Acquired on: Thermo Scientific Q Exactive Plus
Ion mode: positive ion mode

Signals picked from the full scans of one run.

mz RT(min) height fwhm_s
601.876 11.19 1.4e6 3
262.238 11.19 1.2e6 3
614.584 11.19 1.0e6 4
551.989 11.19 8.8e5 4
487.612 11.19 8.0e5 3
638.203 11.19 8.0e5 3
493.287 11.19 7.4e5 4
614.785 11.19 6.9e5 4
614.383 11.19 6.2e5 5
590.964 11.19 6.1e5 4
614.986 11.19 5.3e5 3
615.977 11.19 4.8e5 3
557.664 11.21 2.4e6 4
511.282 11.21 9.7e5 7
583.608 11.21 8.6e5 4
474.272 11.21 7.9e5 6
546.312 11.21 7.9e5 4
638.404 11.21 7.7e5 3
583.356 11.21 7.7e5 6
540.637 11.21 7.7e5 4
623.590 11.21 7.3e5 3
534.842 11.21 7.2e5 3
623.188 11.21 6.8e5 3
638.002 11.21 5.2e5 3
506.278 11.22 2.6e6 4
613.133 11.22 1.4e6 3
612.882 11.22 1.4e6 3
542.179 11.22 1.1e6 3
623.389 11.22 8.6e5 4
453.231 11.22 8.6e5 3
571.015 11.22 7.3e5 4
647.009 11.22 7.1e5 3
632.194 11.22 6.8e5 4
542.012 11.22 6.4e5 4
632.395 11.22 5.8e5 4
604.369 11.22 5.6e5 4
608.574 11.22 5.5e5 3
646.808 11.22 5.3e5 2
496.612 11.22 4.9e5 4
572.339 11.23 2.8e6 3
513.638 11.23 2.0e6 4
624.140 11.23 1.5e6 4
218.154 11.23 1.3e6 4
566.664 11.23 1.1e6 3
549.684 11.23 1.0e6 3
549.517 11.23 9.3e5 3
488.947 11.23 9.1e5 6
594.364 11.23 8.6e5 4
560.988 11.23 8.5e5 4
594.615 11.23 7.9e5 4
507.963 11.23 7.1e5 4
555.648 11.23 6.3e5 4
655.814 11.23 6.1e5 3
502.622 11.23 5.9e5 4
631.993 11.23 5.8e5 3
549.350 11.23 5.3e5 3
617.379 11.23 5.0e5 4
656.015 11.23 4.9e5 3
469.352 11.25 1.1e6 3
557.023 11.25 8.6e5 3
556.855 11.25 8.6e5 3
605.621 11.25 7.1e5 4
605.371 11.25 6.9e5 4
585.690 11.25 5.9e5 3
587.015 11.26 2.4e6 4
528.313 11.26 1.9e6 4
581.339 11.26 1.1e6 4
635.146 11.26 1.1e6 3
634.895 11.26 9.6e5 3
533.293 11.26 9.3e5 3
575.664 11.26 9.1e5 3
564.193 11.26 8.2e5 3
522.638 11.26 7.5e5 4
516.963 11.26 7.4e5 4
569.988 11.26 6.9e5 4
564.026 11.26 5.4e5 3
442.337 11.27 3.3e6 10
601.690 11.27 2.3e6 4
425.311 11.27 1.3e6 10
503.622 11.27 1.1e6 5
646.153 11.27 1.0e6 3
571.530 11.27 9.8e5 3
645.902 11.27 8.4e5 3
590.339 11.27 6.9e5 3
616.628 11.27 6.2e5 4
600.366 11.27 5.8e5 3
520.529 11.27 5.4e5 3
616.879 11.27 5.3e5 3
571.364 11.27 5.1e5 3
542.989 11.29 1.9e6 4
586.206 11.29 1.1e6 2
424.306 11.29 1.1e6 4
407.279 11.29 9.4e5 3
578.868 11.29 8.6e5 3
657.159 11.29 8.6e5 3
529.334 11.29 8.3e5 3
543.657 11.29 7.9e5 4
578.700 11.29 7.7e5 3
596.015 11.29 7.6e5 4
371.258 11.29 7.2e5 2
